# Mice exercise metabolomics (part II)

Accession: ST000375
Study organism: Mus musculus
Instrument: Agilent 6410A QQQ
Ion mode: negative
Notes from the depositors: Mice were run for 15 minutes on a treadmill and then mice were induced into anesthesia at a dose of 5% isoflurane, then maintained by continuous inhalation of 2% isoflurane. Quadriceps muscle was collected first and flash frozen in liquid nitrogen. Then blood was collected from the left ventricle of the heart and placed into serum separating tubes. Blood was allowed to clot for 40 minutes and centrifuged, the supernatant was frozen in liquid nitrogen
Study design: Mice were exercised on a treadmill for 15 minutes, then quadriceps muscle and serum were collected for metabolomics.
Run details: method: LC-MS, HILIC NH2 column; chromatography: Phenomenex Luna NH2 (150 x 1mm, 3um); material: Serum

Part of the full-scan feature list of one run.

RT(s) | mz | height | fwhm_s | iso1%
1939 | 136.893 | 7.7e2 | 25 | -
1941 | 417.075 | 1.5e3 | 92 | -
1941 | 129.093 | 7.6e2 | 22 | -
1942 | 194.908 | 1.7e3 | 6 | -
1942 | 136.937 | 1.1e3 | 31 | -
1942 | 880.025 | 7.8e2 | 22 | -
1942 | 144.068 | 7.7e2 | 10 | -
1942 | 160.842 | 7.2e2 | 7 | -
1944 | 394.982 | 7.0e2 | 31 | -
1945 | 330.927 | 1.6e3 | 6 | -
1945 | 115.085 | 1.4e3 | 6 | -
1945 | 136.944 | 1.2e3 | 6 | -
1945 | 177.051 | 1.1e3 | 6 | -
1945 | 271.094 | 9.7e2 | 5 | -
1945 | 209.076 | 9.2e2 | 6 | -
1945 | 136.900 | 8.9e2 | 6 | -
1946 | 119.031 | 1.5e3 | 6 | -
1946 | 234.930 | 1.3e3 | 5 | -
1946 | 287.919 | 1.3e3 | 12 | -
1946 | 174.963 | 8.1e2 | 6 | -
1947 | 235.188 | 1.1e3 | 4 | -
1947 | 280.990 | 8.2e2 | 39 | -
1947 | 141.024 | 6.7e2 | 6 | -
1947 | 292.897 | 6.7e2 | 7 | -
1948 | 193.063 | 1.9e3 | 6 | -
1948 | 131.001 | 8.7e2 | 6 | -
1948 | 332.923 | 8.1e2 | 15 | -
1948 | 121.036 | 7.0e2 | 9 | -
1948 | 341.042 | 6.7e2 | 10 | -
1949 | 194.914 | 1.8e3 | 6 | -
1949 | 314.913 | 9.9e2 | 6 | -
1949 | 334.156 | 8.0e2 | 9 | -
1951 | 327.025 | 7.2e2 | 10 | -
1953 | 136.939 | 1.2e3 | 21 | -
1953 | 364.893 | 1.0e3 | 8 | -
1953 | 144.070 | 7.1e2 | 22 | -
1955 | 196.905 | 7.7e2 | 28 | -
1955 | 326.028 | 7.3e2 | 6 | -
1955 | 162.844 | 6.6e2 | 7 | -
1956 | 174.961 | 7.8e2 | 8 | -
